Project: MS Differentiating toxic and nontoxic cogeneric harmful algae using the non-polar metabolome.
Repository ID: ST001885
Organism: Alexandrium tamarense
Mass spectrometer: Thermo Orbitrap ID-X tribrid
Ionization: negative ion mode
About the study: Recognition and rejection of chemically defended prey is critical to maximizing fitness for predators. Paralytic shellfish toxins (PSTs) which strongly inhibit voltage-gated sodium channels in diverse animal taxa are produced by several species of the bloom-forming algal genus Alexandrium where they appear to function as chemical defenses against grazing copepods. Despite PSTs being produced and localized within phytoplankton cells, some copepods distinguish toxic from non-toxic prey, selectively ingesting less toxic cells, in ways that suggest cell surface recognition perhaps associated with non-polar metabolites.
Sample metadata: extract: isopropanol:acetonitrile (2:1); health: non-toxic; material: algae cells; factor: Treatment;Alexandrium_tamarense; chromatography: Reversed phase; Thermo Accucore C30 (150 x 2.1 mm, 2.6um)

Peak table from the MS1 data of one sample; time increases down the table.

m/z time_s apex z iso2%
1185.768 161 9.8e4 - -
698.521 161 8.8e4 - -
465.305 161 3.7e5 - -
717.435 161 7.2e4 - -
735.449 162 2.3e5 1 -
1017.471 162 1.1e5 - -
805.490 162 8.1e4 - -
719.453 162 1.8e5 - -
479.338 162 1.4e5 - -
687.448 162 1.3e5 - -
900.569 162 1.2e5 - -
1974.056 162 8.9e4 - -
725.440 162 7.9e4 - -
581.369 162 7.2e4 - -
909.570 163 2.8e5 1 -
669.458 163 2.6e5 - -
762.408 163 2.3e5 1 -
1212.916 163 1.5e5 - -
870.454 163 1.4e5 - -
920.611 163 1.4e5 1 -
627.401 163 1.0e5 - -
469.030 163 9.3e4 - -
665.406 163 7.7e4 - -
948.585 163 7.6e4 - -
481.013 163 7.0e4 - -
774.516 164 4.1e5 1 -
913.601 164 3.9e5 1 -
836.532 164 3.2e5 1 -
683.427 164 3.1e5 1 -
381.174 164 3.0e5 - -
809.449 164 2.9e5 1 -
159.975 164 2.9e5 - -
1295.822 164 2.6e5 1 -
508.365 164 2.6e5 - -
769.466 164 2.4e5 1 -
853.478 164 2.4e5 1 -
431.299 164 2.0e5 - -
922.570 164 1.8e5 1 -
927.617 164 1.8e5 1 -
746.414 164 1.6e5 - -
869.575 164 1.5e5 1 -
867.559 164 1.5e5 1 -
854.583 164 1.4e5 - -
869.506 164 1.3e5 - -
839.520 164 1.3e5 1 -
466.308 164 1.3e5 - -
672.488 164 1.3e5 1 -
943.612 164 1.2e5 - -
734.414 164 1.2e5 - -
576.430 164 1.1e5 - -
713.402 164 1.0e5 - -
308.998 164 1.0e5 - -
685.490 164 9.5e4 - -
684.506 164 7.7e4 - -
637.468 164 7.6e4 - -
259.002 164 7.2e4 - -
696.395 164 7.1e4 - -
668.511 164 4.2e5 1 -
780.521 164 3.8e5 1 -
836.509 164 3.7e5 1 26
757.466 164 3.5e5 1 -
729.433 164 3.3e5 1 -
623.452 164 3.1e5 - -
457.298 164 2.4e5 - -
775.477 164 1.8e5 1 -
855.595 164 1.8e5 1 -
293.176 164 1.7e5 - -
683.391 164 1.7e5 1 -
933.593 164 1.5e5 - -
936.606 164 1.4e5 1 -
443.368 164 1.3e5 - -
745.512 164 1.1e5 - -
156.981 164 1.1e5 - -
821.479 164 1.1e5 - -
698.503 164 1.1e5 - -
727.418 164 1.1e5 - -
667.396 164 9.9e4 - -
160.974 164 9.4e4 - -
790.498 164 9.1e4 - -
682.415 164 8.9e4 - -
712.500 164 8.9e4 - -
759.482 165 2.3e5 1 -
492.370 165 1.9e5 - -
731.474 165 1.7e5 1 -
682.472 165 1.5e5 - -
857.506 165 1.2e5 - -
337.029 165 7.6e4 - -
1646.921 165 1.6e5 - -
1565.930 165 1.3e5 - -
696.488 165 1.1e5 - -
738.457 165 9.6e4 - -
1567.937 165 7.6e4 - -
851.564 166 3.3e5 - -
737.464 166 3.1e5 1 -
507.222 166 2.2e5 - -
765.446 166 1.8e5 - -
477.326 166 1.6e5 - -
819.097 166 1.3e5 - -
1643.051 166 1.2e5 1 56
1851.127 166 8.6e4 - -
1568.906 166 8.5e4 - -
487.020 166 8.2e4 - -
1532.928 166 3.4e5 1 40
818.083 166 2.3e5 - -
804.925 166 2.2e5 - -
805.916 166 1.4e5 - -
202.993 166 1.4e5 - -
923.447 166 1.3e5 - -
663.365 166 1.3e5 - -
824.313 166 1.2e5 - -
836.470 166 1.1e5 - -
1768.014 167 3.7e5 1 78
671.428 167 1.9e5 1 -
798.914 167 1.4e5 - -
509.277 167 1.3e5 - -
858.509 167 9.7e4 - -
908.481 167 7.3e4 - -
858.574 167 3.7e5 1 -
1627.055 167 2.3e5 1 56
624.456 167 1.9e5 - -
852.567 167 1.7e5 - -
761.488 167 1.5e5 - -
226.995 167 8.1e4 - -
1531.926 168 3.5e5 - -
866.470 168 2.2e5 1 -
1645.919 168 1.7e5 - -
1365.976 168 1.7e5 - -
897.569 168 1.5e5 1 -
698.521 168 1.5e5 - -
928.447 168 1.3e5 - -
869.482 168 1.3e5 1 -
911.458 168 1.2e5 - -
273.187 168 1.2e5 - -
665.463 168 1.0e5 - -
1069.536 168 7.4e4 - -
666.495 169 4.0e5 1 -
839.459 169 2.5e5 1 -
800.533 169 2.4e5 1 -
1013.549 169 1.8e5 1 -
837.460 169 1.7e5 1 -
733.490 169 1.4e5 - -
913.584 169 1.2e5 - -
689.463 169 1.2e5 - -
1262.914 169 8.8e4 - -
1141.617 169 8.3e4 - -
721.469 169 2.3e5 1 -
924.585 169 2.1e5 1 -
299.099 169 2.1e5 - -
850.548 169 1.9e5 - -
541.412 169 1.7e5 - -
805.525 169 1.6e5 - -
871.522 169 1.5e5 1 -
637.432 169 1.3e5 - -
835.467 169 1.2e5 - -
674.410 169 1.1e5 - -
291.008 169 9.0e4 - -
855.595 170 3.3e5 1 -
881.575 170 1.9e5 1 -
947.578 170 1.9e5 - -
831.526 170 1.9e5 - -
847.521 170 1.7e5 1 -
915.599 170 1.3e5 - -
523.474 170 1.0e5 - -
373.010 170 8.2e4 - -
1771.035 170 2.9e5 - -
869.468 170 1.8e5 - -
695.391 170 1.8e5 - -
723.423 170 1.4e5 - -
931.689 171 4.0e5 1 -
868.486 171 2.5e5 - -
655.396 171 2.0e5 - -
673.407 171 1.5e5 - -
667.396 171 1.2e5 - -
641.417 171 3.0e5 1 -
913.474 171 1.4e5 - -
724.440 171 8.7e4 - -
1726.043 172 3.8e5 1 86
993.536 172 3.6e5 1 -
788.486 172 2.9e5 - -
1535.954 172 2.6e5 1 99
820.475 172 2.4e5 - -
727.454 172 1.9e5 1 -
459.327 172 1.6e5 - -
800.882 172 1.4e5 - -
203.497 172 1.4e5 - -
826.376 172 1.1e5 - -
789.529 172 9.0e4 - -
1650.952 172 8.5e4 - -
957.559 172 3.0e5 1 -
1917.124 172 2.7e5 1 -
590.446 172 2.2e5 1 -
275.202 172 1.8e5 - -
958.549 172 1.6e5 - -
173.435 173 3.9e5 - -
682.490 173 2.6e5 1 -
723.436 173 2.6e5 - -
820.123 173 2.5e5 - -
806.917 173 2.4e5 - -
839.564 173 2.3e5 1 -
1571.932 173 1.6e5 1 -
807.908 173 1.2e5 - -
821.138 173 1.2e5 - -
926.466 173 1.0e5 - -
913.405 173 1.0e5 - -
663.365 174 3.2e5 1 -
443.248 174 3.0e5 - -
884.477 174 2.7e5 - -
911.586 174 2.6e5 1 -
505.333 174 2.4e5 1 -
945.480 174 1.4e5 - -
844.512 174 1.2e5 - -
580.339 174 3.9e5 1 -
697.407 174 2.8e5 - -
767.463 174 2.7e5 - -
831.527 174 1.5e5 - -
807.456 174 1.1e5 - -
825.479 174 1.1e5 - -
895.554 174 9.9e4 - -
1466.973 174 7.9e4 - -
679.396 175 3.3e5 1 -
787.514 175 1.9e5 1 -
833.484 175 1.5e5 - -
925.463 175 1.5e5 - -
869.490 175 1.3e5 - -
683.391 175 1.1e5 - -
950.601 175 2.8e5 1 -
1027.564 175 2.8e5 1 -
803.198 175 1.9e5 1 -
1265.983 175 1.5e5 - -
1032.546 175 1.4e5 1 -
725.440 175 1.2e5 - -
667.479 175 1.1e5 - -
839.476 175 1.1e5 - -
888.502 175 1.1e5 - -
741.433 175 8.3e4 - -
976.536 176 1.9e5 - -
487.395 176 1.7e5 - -
709.407 176 1.4e5 - -
355.019 176 1.1e5 - -
1162.920 176 1.0e5 - -
747.484 176 9.2e4 - -
789.538 176 8.7e4 - -
569.405 176 8.7e4 - -
1633.043 176 8.1e4 - -
583.038 176 7.6e4 - -
579.027 176 7.5e4 - -
299.099 176 2.4e5 - -
678.495 176 1.7e5 - -
874.569 176 1.3e5 - -
156.066 176 9.9e4 - -
273.017 176 9.8e4 - -
487.020 176 9.3e4 - -
391.001 176 9.3e4 - -
834.490 176 9.0e4 - -
1047.552 176 8.7e4 - -
746.483 176 8.4e4 - -
1312.910 176 8.1e4 - -
481.363 177 2.1e5 - -
887.499 177 1.9e5 - -
898.626 177 1.7e5 1 -
932.551 177 1.5e5 - -
345.104 177 1.4e5 - -
1002.689 177 1.3e5 - -
894.551 177 1.2e5 - -
772.490 177 1.2e5 - -
770.542 177 1.1e5 - -
670.482 177 1.0e5 - -
1062.926 177 9.7e4 - -
241.011 177 9.2e4 - -
300.992 177 8.6e4 - -
999.537 177 7.5e4 - -
200.998 177 7.4e4 - -
305.023 177 7.2e4 - -
764.532 177 1.9e5 1 -
778.457 177 1.6e5 - -
748.498 177 1.6e5 1 -
355.285 177 1.5e5 - -
1000.556 177 1.5e5 - -
403.346 177 1.4e5 - -
794.489 177 1.1e5 - -
878.591 177 7.6e4 - -
623.452 178 2.3e5 1 -
664.479 178 1.9e5 1 -
465.432 178 1.7e5 - -
462.359 178 1.6e5 1 -
732.467 178 1.5e5 1 -
781.752 178 1.4e5 1 -
527.353 178 1.2e5 - -
867.559 178 1.1e5 - -
677.381 178 9.4e4 - -
159.975 178 9.2e4 - -
850.568 178 9.2e4 - -
832.530 178 8.4e4 - -
677.434 178 7.4e4 1 -
209.004 178 7.2e4 - -
883.483 179 2.9e5 - -
667.396 179 2.1e5 1 -
764.493 179 1.0e5 - -
358.994 179 9.0e4 - -
337.029 179 8.1e4 - -
793.454 179 7.8e4 - -
1210.665 179 7.7e4 - -
696.506 179 4.0e5 1 -
926.600 179 2.8e5 1 -
814.548 179 2.4e5 1 -
769.465 179 1.9e5 1 -
862.596 179 1.5e5 - -
827.496 179 1.4e5 1 -
1609.992 179 9.7e4 1 -
683.474 179 8.4e4 - -
549.018 179 7.1e4 - -
856.485 180 3.3e5 1 -
618.458 180 1.6e5 - -
668.511 180 1.1e5 - -
955.648 180 9.9e4 1 -
826.534 180 8.2e4 - -
686.477 180 8.0e4 - -
1701.980 180 7.8e4 1 -
796.559 180 1.8e5 1 -
793.490 180 1.1e5 - -
883.627 180 1.0e5 - -
865.492 180 8.1e4 1 -
1732.013 181 3.6e5 1 73
695.510 181 3.0e5 1 -
905.471 181 1.6e5 1 -
1052.536 181 1.5e5 1 -
346.177 181 1.4e5 - -
828.518 181 1.4e5 1 -
170.833 181 1.3e5 - -
495.443 181 8.9e4 - -
231.932 181 8.9e4 - -
793.478 181 7.2e4 - -
689.463 181 3.9e5 1 16
940.513 181 2.7e5 1 -
1005.502 181 1.5e5 1 -
702.443 181 8.0e4 - -
741.495 182 1.1e5 1 -
867.489 182 9.5e4 - -
1869.134 182 9.4e4 1 -
1776.006 182 7.5e4 1 -
1769.101 182 7.4e4 1 -
517.267 182 7.1e4 - -
1771.113 182 2.5e5 1 59
735.469 182 7.3e4 1 -
1044.603 183 1.6e5 1 -
1051.255 183 1.2e5 1 -
771.484 183 9.3e4 - -
351.008 183 8.8e4 - -
483.045 183 7.1e4 - -
846.573 183 3.6e5 1 -
1212.916 183 1.3e5 - -
573.319 184 1.6e5 - -
897.570 184 1.5e5 1 -
764.436 184 1.3e5 - -
958.567 184 1.1e5 - -
966.587 184 7.9e4 - -
781.478 185 2.5e5 1 -
931.689 185 1.5e5 1 -
1161.605 185 8.7e4 - -
673.408 185 8.4e4 - -
785.485 185 7.9e4 - -
519.027 185 7.4e4 - -
832.531 185 7.4e4 - -
547.022 185 7.1e4 - -
673.468 185 2.0e5 1 -
791.496 185 1.8e5 1 -
668.466 185 1.8e5 - -
792.473 185 1.6e5 - -
666.495 185 1.3e5 - -
814.530 185 1.3e5 - -
832.513 185 1.2e5 1 -
804.481 185 1.0e5 - -
741.434 185 9.9e4 - -
882.578 185 9.6e4 - -
461.307 185 8.9e4 - -
194.989 185 8.8e4 - -
725.439 185 8.3e4 - -
1001.559 185 8.2e4 - -
951.549 185 8.2e4 - -
697.490 185 7.7e4 - -
213.015 185 7.6e4 - -
883.483 186 2.6e5 1 21
832.476 186 2.1e5 - -
704.495 186 1.7e5 1 -
927.616 186 1.3e5 - -
663.401 186 1.2e5 - -
192.989 186 1.0e5 - -
226.995 186 8.8e4 - -
502.355 186 8.7e4 - -
537.465 186 8.5e4 - -
1687.092 186 8.4e4 - -
753.471 186 8.0e4 - -
695.428 186 7.5e4 - -
1543.056 186 3.4e5 1 56
858.501 186 2.3e5 1 -
293.176 186 1.5e5 - -
965.528 186 1.1e5 1 -
861.514 186 1.1e5 1 -
1578.129 186 1.0e5 1 49
447.027 186 9.0e4 - -
